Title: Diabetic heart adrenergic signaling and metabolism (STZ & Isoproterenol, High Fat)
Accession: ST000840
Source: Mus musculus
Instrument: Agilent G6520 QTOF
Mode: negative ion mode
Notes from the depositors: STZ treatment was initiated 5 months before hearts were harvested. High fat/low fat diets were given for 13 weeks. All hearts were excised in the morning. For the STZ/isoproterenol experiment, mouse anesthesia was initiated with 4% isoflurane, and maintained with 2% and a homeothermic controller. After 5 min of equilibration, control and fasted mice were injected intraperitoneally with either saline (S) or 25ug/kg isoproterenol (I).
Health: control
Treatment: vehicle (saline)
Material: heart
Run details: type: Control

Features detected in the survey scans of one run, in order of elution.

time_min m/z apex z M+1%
18.02 116.949 1.3e3 - -
18.02 515.260 8.9e2 - -
18.04 196.893 1.5e3 - -
18.07 239.020 8.7e2 - -
18.09 210.919 2.5e3 - -
18.09 229.071 2.1e3 - -
18.16 427.062 1.2e3 - -
18.17 463.015 9.4e2 - -
18.17 390.234 8.4e2 - -
18.19 447.041 1.7e3 1 28
18.19 310.886 1.6e3 - -
18.19 116.946 1.3e3 - -
18.21 253.037 3.7e3 1 20
18.21 426.064 1.7e3 - -
18.22 304.047 8.6e2 - -
18.24 233.911 3.9e3 - -
18.24 229.070 1.7e3 - -
18.27 249.023 8.1e2 - -
18.31 245.100 1.8e3 - -
18.31 449.271 1.2e3 - -
18.31 435.264 8.2e2 - -
18.34 231.086 1.3e3 - -
18.34 281.030 8.7e2 - -
18.36 310.887 1.7e3 - -
18.36 259.113 1.4e3 - -
18.37 177.023 1.0e3 - -
18.37 408.263 9.1e2 - -
18.37 134.887 8.8e2 - -
18.39 112.980 1.3e3 - -
18.39 357.091 1.1e3 - -
18.41 329.015 1.7e3 - -
18.42 234.910 3.5e3 - -
18.42 259.108 1.3e3 - -
18.44 364.872 1.5e3 - -
18.46 315.024 1.0e3 - -
18.46 345.075 1.0e3 - -
18.47 275.206 9.3e2 - -
18.47 263.099 9.3e2 - -
18.49 198.943 1.6e3 - -
18.50 292.877 2.8e3 - -
18.50 377.122 1.4e3 - -
18.50 231.082 1.3e3 - -
18.50 134.885 1.0e3 - -
18.50 275.088 8.3e2 - -
18.52 407.261 3.0e3 - -
18.52 309.085 1.5e3 - -
18.52 125.994 1.2e3 - -
18.54 116.950 1.1e3 - -
18.55 245.093 1.4e3 - -
18.55 224.144 8.7e2 - -
18.57 194.897 2.0e3 - -
18.57 174.946 1.3e3 - -
18.57 233.064 1.2e3 - -
18.57 463.247 1.0e3 - -
18.57 309.087 1.0e3 - -
18.60 231.053 2.1e3 - -
18.60 489.258 1.1e3 - -
18.60 325.010 1.1e3 - -
18.62 188.045 3.6e3 - -
18.64 71.008 2.4e3 - -
18.64 205.057 1.3e3 - -
18.65 218.055 3.3e3 - -
18.69 114.996 2.6e3 - -
18.70 156.020 1.3e3 - -
18.70 112.036 1.2e3 - -
18.70 322.029 1.0e3 - -
18.72 261.044 2.6e3 - -
18.74 88.034 1.8e3 - -
18.74 114.012 1.7e3 - -
18.74 463.253 8.4e2 - -
18.77 156.936 8.2e2 - -
18.79 629.106 2.3e3 1 30
18.79 161.034 1.8e3 - -
18.79 434.276 1.3e3 - -
18.79 408.261 8.3e2 - -
18.80 628.030 2.6e3 - -
18.80 210.917 1.9e3 - -
18.80 644.003 1.5e3 - -
18.80 200.046 8.9e2 - -
18.82 395.028 1.0e3 - -
18.82 134.886 9.5e2 - -
18.82 268.888 9.0e2 - -
18.84 126.047 3.5e3 - -
18.84 226.001 1.4e3 - -
18.84 357.072 1.3e3 - -
18.85 145.042 1.9e3 - -
18.85 536.043 1.6e3 - -
18.85 379.054 1.5e3 - -
18.85 214.900 1.3e3 - -
18.85 457.036 1.1e3 - -
18.85 177.029 9.4e2 - -
18.85 159.056 8.3e2 - -
18.87 250.990 2.3e3 - -
18.87 103.032 1.5e3 - -
18.87 328.965 1.5e3 - -
18.87 477.055 1.2e3 - -
18.87 211.049 8.3e2 - -
18.89 173.071 2.9e3 - -
18.89 938.964 9.6e2 - -
18.90 225.055 1.1e3 - -
